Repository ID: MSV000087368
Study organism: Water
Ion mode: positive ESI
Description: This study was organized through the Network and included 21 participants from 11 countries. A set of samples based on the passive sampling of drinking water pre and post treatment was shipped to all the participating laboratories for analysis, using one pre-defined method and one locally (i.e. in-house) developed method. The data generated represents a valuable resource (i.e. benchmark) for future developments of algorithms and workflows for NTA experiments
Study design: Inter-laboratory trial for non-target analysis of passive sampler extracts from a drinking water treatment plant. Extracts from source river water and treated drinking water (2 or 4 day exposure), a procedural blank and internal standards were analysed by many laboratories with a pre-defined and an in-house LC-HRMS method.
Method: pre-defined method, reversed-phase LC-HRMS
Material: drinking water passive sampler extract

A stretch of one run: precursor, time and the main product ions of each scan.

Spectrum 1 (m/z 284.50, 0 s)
|Mass|Abund|
|---:|---:|
|71.0321|16|
|71.0369|23|
|73.0325|8|
|88.0602|15|
|149.0195|100|
|150.0233|15|
|177.0388|10|
|179.0376|11|
|201.0438|14|
|279.0937|8|

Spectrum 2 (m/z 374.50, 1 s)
|Mass|Abund|
|---:|---:|
|71.0357|40|
|88.0615|48|
|105.0892|18|
|177.0426|100|
|179.0395|99|
|181.0343|27|
|285.0516|19|
|287.0412|25|
|338.0463|20|
|340.0462|18|

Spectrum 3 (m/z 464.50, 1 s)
|Mass|Abund|
|---:|---:|
|88.0629|21|
|177.0444|91|
|179.0395|100|
|181.0381|35|
|283.0475|28|
|285.0444|39|
|287.0364|33|
|336.0472|20|
|338.0437|44|
|340.0436|41|

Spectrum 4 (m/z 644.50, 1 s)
|Mass|Abund|
|---:|---:|
|177.0444|37|
|179.0376|37|
|285.0444|43|
|336.0498|41|
|338.0463|100|
|339.0481|46|
|340.0488|77|
|391.0528|36|
|393.0469|37|
|446.0541|32|

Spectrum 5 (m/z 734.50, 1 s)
|Mass|Abund|
|---:|---:|
|285.0444|32|
|336.0523|65|
|338.0489|100|
|340.0462|82|
|342.0441|35|
|391.0500|56|
|393.0469|53|
|444.0545|47|
|446.0511|51|
|448.0493|36|

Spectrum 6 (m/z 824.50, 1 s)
|Mass|Abund|
|---:|---:|
|336.0472|55|
|338.0463|86|
|340.0436|75|
|391.0528|72|
|393.0469|50|
|444.0485|100|
|446.0511|89|
|448.0523|51|
|497.0591|62|
|499.0581|52|

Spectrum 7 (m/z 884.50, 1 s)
|Mass|Abund|
|---:|---:|
|445.0508|56|
|446.0511|85|
|471.5576|53|
|472.5506|62|
|499.0518|56|
|551.0663|57|
|552.0568|100|
|553.0548|88|
|554.0570|89|
|555.0535|56|

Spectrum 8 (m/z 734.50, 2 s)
|Mass|Abund|
|---:|---:|
|336.0498|57|
|338.0463|100|
|340.0436|84|
|342.0441|35|
|391.0528|63|
|393.0469|54|
|444.0545|62|
|446.0511|63|
|448.0464|43|
|499.0518|29|

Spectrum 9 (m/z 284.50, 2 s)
|Mass|Abund|
|---:|---:|
|71.0345|8|
|88.0642|7|
|121.0282|7|
|149.0195|100|
|150.0251|10|
|150.0285|9|
|201.0398|13|
|201.0458|13|
|201.0498|7|
|279.0913|8|

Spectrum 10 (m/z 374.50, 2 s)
|Mass|Abund|
|---:|---:|
|71.0357|38|
|73.0325|16|
|88.0642|40|
|90.0555|15|
|105.0878|15|
|149.0212|14|
|177.0407|100|
|179.0376|74|
|181.0381|21|
|285.0516|16|

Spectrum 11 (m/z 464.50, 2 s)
|Mass|Abund|
|---:|---:|
|177.0426|100|
|179.0395|95|
|181.0381|31|
|232.0403|21|
|283.0475|37|
|285.0420|45|
|287.0435|29|
|336.0498|28|
|338.0411|38|
|340.0436|36|

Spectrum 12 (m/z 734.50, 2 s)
|Mass|Abund|
|---:|---:|
|285.0444|30|
|336.0523|56|
|338.0463|100|
|340.0462|80|
|342.0415|39|
|391.0500|51|
|393.0469|51|
|444.0515|47|
|446.0511|52|
|448.0493|37|

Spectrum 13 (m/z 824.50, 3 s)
|Mass|Abund|
|---:|---:|
|391.0500|45|
|444.0545|78|
|446.0541|68|
|497.0623|68|
|499.0518|100|
|501.0452|61|
|501.0610|56|
|550.0568|45|
|552.0468|60|
|605.0584|49|

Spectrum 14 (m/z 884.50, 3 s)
|Mass|Abund|
|---:|---:|
|445.0537|53|
|446.0541|64|
|447.0467|55|
|551.0530|81|
|552.0568|100|
|553.0581|85|
|554.0537|75|
|555.0535|59|
|606.0615|64|
|607.0516|54|

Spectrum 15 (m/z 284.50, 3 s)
|Mass|Abund|
|---:|---:|
|71.0357|12|
|88.0602|9|
|121.0236|6|
|149.0212|100|
|150.0268|10|
|167.8559|7|
|179.0395|9|
|201.0438|14|
|279.0866|12|
|279.0984|14|

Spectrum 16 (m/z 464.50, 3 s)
|Mass|Abund|
|---:|---:|
|88.0602|27|
|177.0426|100|
|179.0413|90|
|181.0343|31|
|232.0403|23|
|283.0428|29|
|285.0468|40|
|287.0435|26|
|338.0411|34|
|340.0462|27|

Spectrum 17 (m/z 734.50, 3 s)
|Mass|Abund|
|---:|---:|
|285.0444|37|
|336.0498|58|
|338.0463|100|
|340.0410|82|
|342.0389|37|
|391.0500|48|
|393.0497|42|
|444.0515|48|
|446.0511|58|
|448.0434|36|

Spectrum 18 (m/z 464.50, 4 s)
|Mass|Abund|
|---:|---:|
|177.0426|100|
|179.0357|95|
|181.0381|32|
|232.0446|20|
|283.0499|23|
|285.0444|41|
|287.0412|28|
|338.0463|50|
|340.0410|33|
|340.0566|20|

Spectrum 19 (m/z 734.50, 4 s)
|Mass|Abund|
|---:|---:|
|285.0444|38|
|336.0498|62|
|338.0463|100|
|340.0436|79|
|342.0415|38|
|391.0472|47|
|393.0469|48|
|444.0515|46|
|446.0511|47|
|448.0434|32|

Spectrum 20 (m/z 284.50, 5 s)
|Mass|Abund|
|---:|---:|
|71.0345|12|
|88.0589|8|
|149.0212|100|
|150.0216|10|
|177.0426|12|
|179.0357|10|
|201.0378|13|
|201.0478|15|
|279.0889|13|
|279.0984|13|

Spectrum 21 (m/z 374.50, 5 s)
|Mass|Abund|
|---:|---:|
|71.0333|37|
|88.0615|44|
|90.0596|21|
|177.0426|100|
|179.0357|96|
|181.0381|38|
|232.0382|18|
|285.0349|16|
|285.0468|20|
|338.0463|28|

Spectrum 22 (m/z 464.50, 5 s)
|Mass|Abund|
|---:|---:|
|177.0426|100|
|179.0376|93|
|181.0381|35|
|232.0382|32|
|285.0516|43|
|287.0483|27|
|336.0523|24|
|338.0437|40|
|340.0384|33|
|340.0514|30|

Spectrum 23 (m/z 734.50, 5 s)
|Mass|Abund|
|---:|---:|
|336.0498|57|
|338.0463|100|
|340.0462|92|
|342.0415|31|
|391.0472|63|
|393.0497|51|
|444.0515|62|
|446.0511|71|
|448.0464|49|
|499.0518|37|

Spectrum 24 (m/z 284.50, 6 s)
|Mass|Abund|
|---:|---:|
|149.0230|100|
|150.0251|10|
|177.0369|14|
|177.0426|17|
|177.0482|10|
|201.0418|15|
|201.0458|12|
|201.0518|10|
|279.0889|14|
|279.0984|15|

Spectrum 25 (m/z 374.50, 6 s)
|Mass|Abund|
|---:|---:|
|71.0345|60|
|88.0615|53|
|90.0596|22|
|105.0878|17|
|177.0407|91|
|179.0395|100|
|181.0343|28|
|285.0444|25|
|287.0412|16|
|338.0515|17|

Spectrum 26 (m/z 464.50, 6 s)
|Mass|Abund|
|---:|---:|
|71.0357|27|
|88.0602|26|
|177.0426|100|
|179.0413|80|
|181.0362|29|
|232.0424|28|
|285.0444|46|
|287.0459|26|
|338.0489|28|
|340.0488|32|

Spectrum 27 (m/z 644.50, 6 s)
|Mass|Abund|
|---:|---:|
|177.0426|36|
|179.0357|32|
|285.0444|45|
|336.0523|46|
|338.0515|100|
|339.0455|42|
|340.0436|62|
|391.0583|41|
|393.0469|40|
|446.0452|34|

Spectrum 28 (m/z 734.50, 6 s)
|Mass|Abund|
|---:|---:|
|336.0498|64|
|338.0489|100|
|340.0462|92|
|342.0415|42|
|391.0528|58|
|393.0497|55|
|444.0574|49|
|446.0511|57|
|448.0464|35|
|448.0523|36|

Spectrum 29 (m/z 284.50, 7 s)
|Mass|Abund|
|---:|---:|
|71.0333|17|
|71.0357|17|
|88.0602|12|
|149.0212|100|
|149.0264|76|
|177.0388|12|
|179.0413|11|
|201.0458|12|
|201.0498|16|
|279.0960|14|

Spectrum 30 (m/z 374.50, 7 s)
|Mass|Abund|
|---:|---:|
|71.0369|47|
|73.0325|17|
|88.0615|62|
|90.0582|23|
|105.0878|18|
|177.0407|100|
|179.0357|85|
|181.0362|23|
|230.0442|17|
|285.0444|20|

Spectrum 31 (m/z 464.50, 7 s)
|Mass|Abund|
|---:|---:|
|88.0629|25|
|177.0426|100|
|179.0357|99|
|181.0343|31|
|232.0424|32|
|283.0475|38|
|285.0468|48|
|287.0388|30|
|338.0489|32|
|340.0436|28|

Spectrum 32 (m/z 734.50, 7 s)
|Mass|Abund|
|---:|---:|
|336.0498|68|
|338.0463|100|
|340.0436|92|
|342.0415|41|
|391.0528|55|
|393.0469|51|
|444.0545|49|
|446.0482|49|
|446.0541|50|
|448.0493|37|

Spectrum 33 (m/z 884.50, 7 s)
|Mass|Abund|
|---:|---:|
|500.0575|52|
|551.0630|74|
|552.0535|97|
|553.0581|100|
|554.0570|74|
|555.0502|47|
|605.0584|77|
|606.0580|93|
|607.0551|76|
|608.0529|58|

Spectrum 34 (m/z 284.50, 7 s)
|Mass|Abund|
|---:|---:|
|71.0345|11|
|71.0380|11|
|149.0161|41|
|149.0195|100|
|149.0230|87|
|149.0333|15|
|150.0285|13|
|201.0458|15|
|201.0518|15|
|279.0889|16|

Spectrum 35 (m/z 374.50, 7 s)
|Mass|Abund|
|---:|---:|
|71.0357|51|
|73.0337|14|
|88.0629|48|
|90.0569|15|
|105.0849|14|
|177.0407|100|
|179.0395|88|
|181.0381|28|
|283.0523|14|
|285.0492|21|

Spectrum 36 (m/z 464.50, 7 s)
|Mass|Abund|
|---:|---:|
|177.0426|100|
|179.0376|86|
|181.0362|28|
|232.0424|21|
|283.0475|21|
|285.0444|34|
|287.0412|21|
|338.0463|31|
|338.0567|29|
|340.0462|30|

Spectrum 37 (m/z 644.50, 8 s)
|Mass|Abund|
|---:|---:|
|177.0426|38|
|179.0413|40|
|285.0420|53|
|336.0575|36|
|338.0463|100|
|339.0507|54|
|340.0462|72|
|391.0528|40|
|393.0441|45|
|446.0511|42|

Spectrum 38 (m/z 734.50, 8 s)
|Mass|Abund|
|---:|---:|
|336.0523|54|
|338.0489|100|
|340.0462|80|
|342.0441|34|
|391.0528|57|
|393.0469|54|
|444.0545|53|
|446.0511|61|
|448.0493|42|
|499.0549|30|

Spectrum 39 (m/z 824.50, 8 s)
|Mass|Abund|
|---:|---:|
|444.0545|81|
|446.0452|72|
|448.0464|44|
|497.0591|94|
|499.0518|100|
|501.0547|84|
|551.0563|56|
|552.0435|51|
|552.0568|64|
|605.0688|49|

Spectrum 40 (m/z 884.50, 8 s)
|Mass|Abund|
|---:|---:|
|499.0581|44|
|551.0630|61|
|552.0634|89|
|553.0515|100|
|554.0570|88|
|555.0602|53|
|605.0654|60|
|606.0546|70|
|607.0655|69|
|608.0529|50|

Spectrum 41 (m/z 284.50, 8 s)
|Mass|Abund|
|---:|---:|
|71.0369|13|
|88.0615|17|
|149.0212|100|
|149.0247|72|
|177.0407|12|
|177.0463|13|
|179.0413|15|
|201.0418|19|
|201.0458|15|
|279.0842|19|

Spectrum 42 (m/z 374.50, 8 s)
|Mass|Abund|
|---:|---:|
|71.0357|33|
|73.0337|12|
|88.0629|34|
|177.0426|100|
|179.0395|93|
|181.0362|28|
|230.0485|12|
|232.0403|12|
|285.0420|16|
|338.0463|18|

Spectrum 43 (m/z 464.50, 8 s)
|Mass|Abund|
|---:|---:|
|177.0407|91|
|179.0395|100|
|181.0400|27|
|232.0403|21|
|283.0475|30|
|285.0492|41|
|287.0435|26|
|336.0472|23|
|338.0489|32|
|340.0462|42|

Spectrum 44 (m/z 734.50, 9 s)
|Mass|Abund|
|---:|---:|
|336.0498|58|
|338.0463|100|
|340.0462|83|
|342.0415|35|
|391.0500|56|
|393.0497|57|
|395.0461|28|
|444.0545|53|
|446.0511|61|
|448.0493|40|

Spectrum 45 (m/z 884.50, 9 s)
|Mass|Abund|
|---:|---:|
|445.0537|71|
|446.0511|74|
|473.5476|60|
|499.0612|57|
|551.0563|67|
|552.0568|96|
|553.0581|100|
|554.0537|90|
|606.0580|67|
|607.0585|57|

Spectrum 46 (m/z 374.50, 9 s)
|Mass|Abund|
|---:|---:|
|71.0369|42|
|73.0337|17|
|88.0629|52|
|90.0582|22|
|177.0444|98|
|179.0395|100|
|181.0362|51|
|232.0424|17|
|283.0452|19|
|338.0437|22|

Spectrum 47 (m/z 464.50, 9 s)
|Mass|Abund|
|---:|---:|
|88.0615|22|
|177.0426|100|
|179.0376|88|
|181.0362|30|
|232.0424|29|
|283.0523|28|
|285.0468|47|
|287.0412|26|
|338.0515|33|
|340.0462|33|

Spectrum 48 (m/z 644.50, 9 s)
|Mass|Abund|
|---:|---:|
|177.0426|33|
|285.0444|41|
|287.0388|29|
|336.0549|34|
|337.0460|27|
|338.0463|100|
|339.0481|41|
|340.0488|69|
|391.0500|31|
|393.0497|40|

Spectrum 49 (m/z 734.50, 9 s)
|Mass|Abund|
|---:|---:|
|336.0498|60|
|338.0463|100|
|340.0436|89|
|342.0389|33|
|391.0528|55|
|393.0469|55|
|444.0545|64|
|446.0511|70|
|448.0493|46|
|499.0518|35|

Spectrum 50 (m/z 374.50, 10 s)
|Mass|Abund|
|---:|---:|
|71.0345|31|
|88.0629|41|
|90.0582|19|
|177.0407|100|
|179.0376|94|
|181.0362|34|
|230.0464|17|
|283.0428|14|
|285.0349|14|
|285.0468|20|

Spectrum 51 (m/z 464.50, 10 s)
|Mass|Abund|
|---:|---:|
|88.0615|22|
|177.0426|100|
|179.0376|80|
|181.0343|33|
|232.0446|21|
|283.0475|23|
|285.0468|37|
|287.0412|22|
|338.0489|34|
|340.0462|23|

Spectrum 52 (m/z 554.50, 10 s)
|Mass|Abund|
|---:|---:|
|177.0407|69|
|179.0413|61|
|283.0428|45|
|285.0492|64|
|287.0459|45|
|336.0498|39|
|338.0489|100|
|339.0507|37|
|340.0436|88|
|391.0528|40|

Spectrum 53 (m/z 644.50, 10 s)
|Mass|Abund|
|---:|---:|
|179.0357|40|
|285.0468|48|
|336.0523|46|
|338.0463|100|
|339.0429|57|
|340.0462|85|
|391.0500|50|
|393.0469|44|
|444.0426|39|
|446.0571|41|

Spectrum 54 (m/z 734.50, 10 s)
|Mass|Abund|
|---:|---:|
|285.0468|31|
|336.0523|58|
|338.0463|100|
|340.0462|84|
|342.0415|41|
|391.0500|57|
|393.0469|50|
|444.0545|46|
|446.0511|50|
|448.0493|36|

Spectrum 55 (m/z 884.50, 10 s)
|Mass|Abund|
|---:|---:|
|445.0508|48|
|446.0452|48|
|551.0530|62|
|552.0535|91|
|553.0581|100|
|554.0537|78|
|555.0502|56|
|605.0654|53|
|606.0650|58|
|607.0620|51|

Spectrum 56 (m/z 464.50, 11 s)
|Mass|Abund|
|---:|---:|
|177.0407|100|
|179.0395|94|
|181.0343|35|
|232.0446|24|
|283.0452|25|
|285.0468|40|
|287.0435|26|
|336.0523|22|
|338.0463|36|
|340.0462|27|

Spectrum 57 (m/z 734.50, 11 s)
|Mass|Abund|
|---:|---:|
|336.0498|59|
|338.0489|100|
|340.0436|90|
|342.0415|38|
|391.0500|57|
|393.0469|54|
|444.0545|54|
|446.0482|57|
|446.0541|57|
|448.0464|40|

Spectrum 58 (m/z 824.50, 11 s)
|Mass|Abund|
|---:|---:|
|338.0515|44|
|391.0500|45|
|393.0497|39|
|444.0574|86|
|446.0482|71|
|448.0493|49|
|497.0560|87|
|499.0549|100|
|501.0484|71|
|552.0601|44|

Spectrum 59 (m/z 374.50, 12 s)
|Mass|Abund|
|---:|---:|
|71.0333|38|
|71.0357|37|
|73.0325|18|
|88.0615|38|
|105.0849|25|
|177.0426|100|
|177.0463|75|
|179.0376|93|
|181.0343|36|
|285.0396|18|

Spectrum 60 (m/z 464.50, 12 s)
|Mass|Abund|
|---:|---:|
|88.0629|24|
|177.0407|100|
|179.0376|97|
|181.0381|36|
|232.0446|25|
|283.0428|35|
|285.0444|44|
|287.0459|29|
|338.0515|37|
|340.0514|38|
